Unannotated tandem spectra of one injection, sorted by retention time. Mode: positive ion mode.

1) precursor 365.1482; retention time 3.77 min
349.2089 100
365.1510 89
363.1873 47
181.0528 27
151.0443 24
215.0280 17
350.2132 15
105.0403 15
285.0742 15
224.0459 14
197.0211 14
177.0608 12
149.0643 12
107.0913 12
147.0849 11
145.1029 11
163.0796 11
111.0857 11
159.1215 10
137.0597 10
251.1295 10
81.0740 10
93.0720 10
131.0912 9
249.1536 9
233.0866 9
181.0918 9
309.1789 9
149.1007 9
221.1310 9
135.0827 9

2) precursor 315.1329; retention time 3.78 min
149.0646 100
105.0374 35
151.0443 12
150.0682 7
106.0410 3

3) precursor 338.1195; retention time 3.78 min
338.1175 100
195.1071 48
151.0443 46
215.0288 45
105.0363 45
336.2219 45
285.0761 42
336.1946 41
109.0662 33
149.0648 30
290.1814 29
322.2124 27
121.1059 25
318.2100 25
321.1670 25
155.0742 25
177.1333 25
321.2222 25

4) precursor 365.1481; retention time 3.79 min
349.2109 100
365.1512 61
251.1322 39
363.1883 36
224.0454 28
151.0423 18
301.1078 18
350.2162 16
303.1668 15
135.0853 15
215.0301 15
149.0983 13
243.1066 13
181.0524 12
197.0176 12
267.0634 12
347.2044 12
133.1051 11
165.0952 11
123.0827 11
119.0924 11
249.1585 10
154.0682 10
145.1032 10
209.0200 10
363.1538 10
161.1000 10
303.2186 10
276.2002 10
125.0999 9
135.1228 9
107.0892 8
105.0752 8
219.1136 8
175.1069 8
147.1192 8

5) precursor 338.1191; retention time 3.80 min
338.1202 100
215.0267 52
149.0998 38
105.0395 35
197.0173 34
131.0883 34
336.1939 33
317.0847 28
336.1597 25
175.1178 25
133.1048 24
322.2116 24
267.0617 23
336.2311 23
167.1110 22
153.0963 21
195.1069 20
285.0724 20
179.0136 19
181.0547 19
271.0721 19
319.1720 19
93.0736 18
123.0872 18
115.9700 18
161.1098 18
207.1546 18
263.0410 18
151.0785 18
279.1657 18

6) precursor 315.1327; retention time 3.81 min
149.0646 100
105.0374 37
150.0683 10
106.0398 3
151.0463 3

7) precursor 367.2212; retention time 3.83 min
367.2219 100
251.1339 43
349.2098 22
365.2062 20
365.1513 13
167.0761 6
309.1772 5
207.1079 5
293.1461 5
291.1666 5
233.1203 4
350.2158 3
123.0849 3
105.0402 3
163.1179 3
137.0652 3
165.0956 3
252.1388 3
131.0904 3
107.0894 2
161.1005 2
120.0836 2
156.0834 2
99.0470 2
153.0992 2
245.0744 2
91.0576 2
247.0887 2
321.1896 2
175.1002 2
183.1072 2
265.1511 2
84.0822 2
294.1515 2
135.0844 2
125.0625 2

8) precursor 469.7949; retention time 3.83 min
467.2749 100
133.0906 61
89.0628 61
468.2741 32
261.1182 29
344.1852 29
177.1166 27
467.2336 27
233.0860 18
277.1041 16
144.0807 12
251.1376 12
345.1891 11
343.1734 11
285.1672 11
262.1287 10
263.1409 10
151.1146 10
240.1276 10
207.0613 10
305.1651 10
147.1215 9
153.0955 9
447.2517 9
156.0822 9
173.0990 9
449.2370 8
251.0886 8
201.1295 8
81.0752 7
155.1000 7
199.1172 7
102.0702 7
166.0921 7
99.0474 7
110.0765 7

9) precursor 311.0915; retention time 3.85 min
156.0821 100
156.0170 45
108.0483 33
311.0916 22
92.0530 16
245.1118 13
154.0661 9
218.0305 9
155.0738 9
173.0637 7
149.0652 6
157.0848 5
230.0870 4
141.0578 4
127.0536 3
105.0367 3
125.0628 3
109.0503 2
110.0641 2
157.0190 2

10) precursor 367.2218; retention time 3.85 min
367.2217 100
251.1341 48
365.2060 47
349.2101 27
365.1505 16
233.1232 10
252.1352 9
293.1476 8
350.2167 8
309.1783 7
215.0273 6
265.1486 4
99.0480 4
191.1158 4
307.1640 4
105.0384 4
153.0960 4
291.1641 4
151.0435 4
276.2080 4
109.0684 4
279.1684 4
95.0902 3
157.1087 3
167.0730 3
121.0688 3
197.0167 3
179.0092 3
111.0844 3
159.1232 3
331.2032 3
349.1705 3
145.1075 3
93.0733 3
249.1497 2
149.0667 2

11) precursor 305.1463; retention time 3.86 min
305.1475 100
288.2086 10
165.1038 6
119.0875 5
156.0166 5
120.0842 5
150.1019 4
133.1032 4
235.0922 4
93.0736 4
113.0654 4
149.0630 4
189.1009 4
290.2218 4
121.0689 4
188.0763 4
95.0534 3
171.1208 3

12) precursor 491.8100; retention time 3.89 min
89.0642 100
133.0901 76
177.1166 52
475.1887 51
489.2510 41
120.0857 29
221.1397 28
201.1305 23
199.0954 22
241.1418 21
187.1170 20
80.0556 19
305.1599 19
233.0817 19
297.1340 19
139.0819 18
149.1009 18
476.1832 18
167.1139 18
86.0973 17
167.0753 17
149.0654 17
218.1116 17
477.3034 17
336.2066 17
227.1044 16
299.1465 16
283.1778 16
102.0714 16
281.1016 16

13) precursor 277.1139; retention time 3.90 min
277.1134 100
225.0968 10
105.0397 10
211.0819 9
160.1170 8
107.0879 7
177.1215 7
237.0952 6
133.1011 5
151.0448 5
145.1067 5
162.0979 4
232.1778 4
141.0739 4
79.0588 4
116.0659 4
151.0765 4
149.1005 4
81.0724 4
108.0486 4
121.1062 3
129.0748 3
219.0879 3
275.1819 3
189.1452 3
215.0337 3

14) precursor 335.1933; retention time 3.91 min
335.1935 100
255.1210 77
241.1045 52
149.0647 36
283.1181 29
150.0668 22
181.0556 16
227.1264 16
256.1238 15
105.0370 13
240.0970 13
212.1057 10
333.1823 8
242.1111 7
213.1067 7
226.0817 6
284.1194 6
187.0884 5
215.0309 5
197.0178 5
198.0988 4
163.0906 4
228.1257 4
210.0973 4
301.1306 4
106.0409 3
197.0914 3
199.1356 3
267.0617 3
157.1050 3
257.1397 3
159.0960 3
207.1422 3
109.0703 3
169.1094 3
257.1101 3

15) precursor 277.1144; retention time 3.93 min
277.1133 100
160.1172 18
162.0983 17
98.9792 11
177.1210 10
135.1198 9
123.0861 8
176.1157 8
151.1216 8
145.1043 7
148.1191 7
147.1237 6
159.0023 6
109.1052 5

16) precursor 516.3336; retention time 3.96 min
305.1458 100
89.0635 97
133.0905 88
211.1767 72
135.1204 47
193.1654 44
109.1045 38
177.1184 32
482.3035 24
137.1008 23
175.1554 22
306.1459 21
500.3144 18
127.0423 17
102.0713 17
109.0702 16
124.0840 13
119.0894 12
513.2955 12
103.0401 12
87.0465 12
456.2952 12
111.0776 11
86.0968 11
149.0649 11
173.1325 11
212.1793 10
262.1537 10
181.0549 10
378.1658 10
145.0525 10
153.0955 10
134.0948 9
147.1178 9
303.1366 9
80.0561 9

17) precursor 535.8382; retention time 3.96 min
133.0907 100
89.0622 63
177.1174 48
144.0825 34
166.0959 22
311.1143 16
221.1449 13
307.1565 12
337.1197 12
277.1023 10
73.0321 10
188.1071 10
95.0904 9
196.0907 9
321.1702 9
534.3233 9
149.0649 9
151.0831 9
123.0847 9
513.2908 9
124.0839 8
479.2693 8
287.1489 8
533.2955 8
303.1234 8
102.0719 8
151.0476 7
181.0532 7
319.1659 7
323.1650 7
245.1471 7
311.1580 7

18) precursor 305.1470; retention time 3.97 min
305.1459 100
121.0686 13
288.2070 11
109.0669 8
165.0962 7
259.0940 7
121.1056 7
144.1057 6
181.0543 6
131.0892 6
151.0448 6
107.0898 5
147.1222 5
122.0662 5

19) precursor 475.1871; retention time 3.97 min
299.1488 100
300.1491 18
271.1556 8
249.1550 7
267.1619 7
475.1905 6
149.0641 6
265.1542 6
233.0877 5
149.1012 4
237.1165 4
241.1453 4
135.0845 4
301.1568 4
158.0883 4
473.2244 4
266.1466 4
472.2384 4
157.1059 4
209.1277 4
223.1531 4
277.1599 3
251.1010 3
139.0798 3
284.1248 3
331.2197 3
129.0739 3
472.3403 3
265.1192 3
86.1023 3
151.0770 3
197.1418 3

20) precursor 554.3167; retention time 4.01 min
120.0847 100
165.1080 60
276.1435 56
166.0923 15
259.1165 15
279.1794 13
248.1474 10
242.0887 9
277.1488 9
121.0886 9
389.2311 8
186.0973 8
214.1649 6
86.1001 5
181.0547 5
133.0920 4
197.1350 4
277.1074 4
551.2999 3
260.1177 3
177.1180 3
390.2274 3
89.0614 3
224.1462 2
196.1506 2
243.0908 2
337.1129 2
519.2825 2
278.1460 2
84.0484 2
149.0654 2
249.1541 2

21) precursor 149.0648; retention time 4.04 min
105.0391 100
95.0523 31
77.0422 25
149.0637 14
106.0414 8
78.0456 3
96.0546 3

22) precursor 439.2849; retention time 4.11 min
437.2656 100
233.0855 20
436.2558 13
367.2379 11
209.1363 11
257.1511 9
149.0638 9
139.0794 8
159.1196 8
349.2323 7
153.0962 7
301.2312 7
137.0645 7
181.1321 6
331.2194 6
211.1530 6
155.1101 6
239.1554 6
161.1035 6
385.2556 6
227.1542 6
123.0833 6
225.1729 6
95.0530 5
95.0890 5
229.1376 5
125.0659 5
235.1522 5
93.0765 5
145.1058 5
169.1064 5
131.0898 5
368.2422 5
99.0841 5
247.1412 5
97.0697 5

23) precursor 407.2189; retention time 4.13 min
407.2177 100
251.1346 60
405.2057 29
293.1508 16
389.2059 12
265.1490 9
252.1352 8
133.1043 8
163.1193 7
309.1739 6
121.1052 6
105.0743 6
149.0998 6
233.1202 6
125.1014 6
207.1076 6
157.1069 5
213.1203 5
257.0546 5
247.1442 5
119.0909 5
86.1018 4
157.0929 4
105.0392 4
291.1653 4
225.1212 4
233.0881 4
253.1371 4
145.1049 4
391.2190 4

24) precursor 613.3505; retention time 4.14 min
299.1578 100
337.1162 36
300.1606 14
611.3589 6
335.1929 6
133.0899 5
89.0642 5
166.0946 5
338.1199 4
201.1295 4
167.0736 4
120.0876 4
478.2807 4
337.2099 3
301.1649 3
391.2173 3
403.2134 3
177.1201 3
385.2095 3
335.1539 3
339.1895 3
610.3357 2
335.2499 2
86.1010 2
275.1349 2
181.0571 2
389.2061 2
267.1666 2
107.0881 2
387.1902 2
227.1452 2

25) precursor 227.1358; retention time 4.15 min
145.1063 100
93.0734 90
163.1166 83
135.1217 81
95.0887 76
107.0892 58
107.0536 43
79.0580 42
105.0457 40
117.0751 31
105.0738 29
91.0570 27
81.0721 26
149.0657 25
121.1063 25
95.0525 24
121.0696 20
119.0900 19
130.0839 17
83.0883 14
109.0679 14
97.0680 13
136.1267 11
125.0645 9
181.1278 9
99.0487 9
135.0853 9
133.1057 8
109.1056 8
227.1345 8
129.0758 8
94.0771 8
108.0582 7
146.1086 7
106.0416 7
97.0324 7

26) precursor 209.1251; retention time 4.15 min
105.0378 100
149.0655 46
95.0894 19
95.0531 12
79.0594 10
91.0589 9
77.0415 9
107.0912 9
93.0732 8
105.0732 7
119.0922 6
107.0533 5
106.0440 5
163.1181 5
145.1068 4
130.0783 4
117.0726 4
116.0649 3
149.1025 3

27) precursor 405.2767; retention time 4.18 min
251.1337 100
128.1108 32
293.1447 18
403.1812 12
121.1056 12
252.1400 12
351.2435 12
145.1066 11
389.2092 10
237.1668 9
147.1230 8
369.2559 8
119.0899 8
159.1217 8
209.1352 8
313.2281 8
211.1585 8
183.1219 7
403.2367 7
117.0756 7
147.0853 7
233.1194 7
185.1387 7
151.1171 6
265.1547 6
261.1940 6
333.2372 6
212.1697 6
105.0732 6
157.1069 6
171.1221 6
153.0942 6
99.0467 6
135.0879 6
129.1151 6
123.0855 5

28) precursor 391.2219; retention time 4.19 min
389.2648 100
391.2228 50
227.1370 13
189.1176 11
389.2081 10
245.1488 9
125.1011 7
373.2134 7
251.1340 6
111.0482 5
105.0742 4
135.0873 4
171.1065 4
203.1005 4
277.1092 4
147.1227 4
109.0688 3
101.0644 3
153.0961 3
185.0861 3
159.0852 3
185.1402 3
145.1050 3
119.0894 3
131.0880 2
133.1048 2
203.0705 2
333.1790 2
169.0922 2
190.0709 2
375.2322 2
149.0294 2

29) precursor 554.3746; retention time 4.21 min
296.2071 100
324.2026 42
130.0920 20
297.2109 15
167.1239 14
554.3733 14
200.1711 13
193.1769 10
551.3428 10
551.3108 10
437.2919 9
552.3270 8
337.1162 7
268.2127 7
84.0848 7
137.1129 7
325.2052 7
409.2973 6
128.0752 6
299.1173 6
198.1560 5
252.2138 5
438.2926 5
401.2012 5
113.0750 4
181.0560 4
551.2646 4
410.2986 4
251.1913 4
255.0806 4
227.1347 3
149.1015 3
159.1169 3
247.0948 3
157.1062 3
156.1815 3

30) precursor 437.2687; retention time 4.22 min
435.2524 100
437.2671 88
435.2843 53
119.0890 9
95.0899 7
157.1040 7
133.1078 6
434.2737 6
141.0978 6
123.0877 6
159.1171 6
121.0695 6
105.0724 5
249.1604 5
265.1633 5
299.2108 5
185.1411 5
434.2404 5
417.2484 4
367.2360 4
417.2774 4
151.0790 4
181.1329 4
435.3427 4
127.0794 4
155.1091 4
223.1579 4
225.1287 4
215.1497 4
105.0382 4
109.0689 4
277.2237 4
155.0887 4
223.1114 4
419.2609 4
213.1279 4

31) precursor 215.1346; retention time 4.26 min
123.0846 100
95.0896 40
105.0732 26
81.0727 20
109.1055 19
151.0815 17
124.0888 10
107.0885 10
79.0572 10
107.0510 6
77.0408 5
93.0750 5
105.0453 5
85.0696 5
95.0539 5
133.1049 5
197.0172 5
109.0666 4
91.0564 4

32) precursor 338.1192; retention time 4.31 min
336.1972 100
335.1953 48
338.1182 43
85.0307 31
336.2632 31
105.0730 18
91.0595 11
320.2326 11
125.0994 9
134.1025 9
159.1180 9
320.2049 9
109.0696 8
95.0887 8
133.1000 8
163.1162 7

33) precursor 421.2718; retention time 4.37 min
351.2419 100
369.2557 90
333.2308 54
157.1061 38
209.1385 34
227.1489 32
197.1380 32
259.1777 30
367.2377 26
159.1223 24
145.1054 23
199.1534 21
131.0892 21
147.1216 21
419.2535 20
241.1680 19
121.0690 18
349.2263 18
213.1207 18
161.1022 18
147.0844 17
223.1553 17
123.0855 17
171.1209 17
419.2178 17
109.0674 17
215.1483 16
133.1047 15
93.0728 15
352.2441 15
225.1332 15
143.0882 15
155.0896 15
315.2151 14
175.1172 14
370.2546 14

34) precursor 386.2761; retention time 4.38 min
128.1109 100
241.1992 12
129.1139 12
351.2415 9
107.0890 8
97.1049 7
145.1065 7
147.1198 7
277.1082 7
86.0985 7
123.0853 7
157.0909 6
199.1555 6
173.1378 6
121.0702 6
131.0899 6
197.1381 6
213.1718 6
209.1425 6
199.1190 5
333.2323 5
213.1235 5
119.0906 5
153.0948 5
173.1031 5
165.0977 5
223.1534 5
125.0993 5
97.0709 5
149.1015 5
139.0752 5
161.1031 4
143.0773 4
231.1740 4
257.1951 4
135.1202 4

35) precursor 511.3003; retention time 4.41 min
511.3009 100
130.0892 33
85.0317 28
144.1058 19
509.2874 18
187.1530 17
331.1978 14
509.3231 13
509.2561 13
423.2697 12
159.1200 11
163.0803 11
145.1045 11
161.1354 10
125.1002 9
131.0891 9
133.1049 9
137.0662 9
122.0304 9
119.0887 9
201.1688 8
213.1187 8
355.2757 8
508.3134 8
135.1187 7
424.2716 7
91.0588 7
151.0778 7
183.0674 6
373.2836 6
307.1659 6
332.1966 6
175.1129 6
508.2863 6
121.0691 6
163.1147 6

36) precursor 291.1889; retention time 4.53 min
125.1000 100
97.1046 61
107.0886 34
153.0956 23
217.1519 23
83.0877 22
105.0732 18
135.0835 16
227.1321 15
189.1176 14
274.2212 13
119.0904 12
121.1040 12
149.0995 12
171.1086 12
139.1163 10
215.0305 10
199.1351 10
126.1039 10
79.0570 10
81.0743 9
143.1119 9
171.1400 8
91.0559 7
245.1458 7
109.1048 7
131.0908 7
147.1197 7
105.0370 7
163.1171 6
179.0092 6
183.1055 6
93.0728 5

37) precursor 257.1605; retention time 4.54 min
105.0367 100
163.0803 45
215.0297 17
197.0178 10
106.0402 10
164.0831 6
179.0053 5
95.0528 3
85.0307 3
160.9970 3
77.0422 3

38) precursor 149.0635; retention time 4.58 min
105.0376 100
95.0522 34
77.0406 21
149.0630 12
106.0387 11
91.0583 5

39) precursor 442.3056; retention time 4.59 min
184.1379 100
353.2581 13
185.1404 11
442.3068 10
371.2697 7
267.1273 6
211.0996 5
389.2779 5
197.0838 4
354.2610 4
211.1494 4
125.0999 4
227.1306 3
253.1105 3
335.2477 3
231.1267 3
269.2267 3
247.1779 3
121.0668 3
157.0932 3
109.1035 3
229.1669 3
245.1566 3
193.1281 3
139.0780 2
140.1098 2
245.1370 2
97.1051 2
171.1102 2
189.1294 2
212.0821 2
145.1033 2

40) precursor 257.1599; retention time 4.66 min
85.0312 100
162.1165 91
105.0367 66
144.1048 45
105.0726 39
163.0798 33
119.0882 25
91.0569 21
79.0572 17
107.0519 13
133.1048 13
81.0725 12
133.0677 11
103.0413 11
147.0836 11
107.0884 10
165.0949 10
95.0879 10
215.0284 10
102.0947 9
93.0718 9
95.0518 9
163.1186 8
106.0380 7
129.0806 7
197.0167 7
84.0832 5
121.0653 5
109.0664 5
123.0847 4
67.0579 4
106.0766 4
109.1038 4
120.0927 4
117.0717 4
135.0827 4

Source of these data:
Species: Homo sapiens
MS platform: maXis
Preparation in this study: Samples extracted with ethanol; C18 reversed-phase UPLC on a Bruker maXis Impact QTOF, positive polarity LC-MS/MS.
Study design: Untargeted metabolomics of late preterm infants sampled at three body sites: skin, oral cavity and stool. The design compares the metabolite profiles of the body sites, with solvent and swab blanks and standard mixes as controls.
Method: C18 RP-UPLC maXis Impact positive mode
Clinical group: healthy late preterm infant
Material: feces
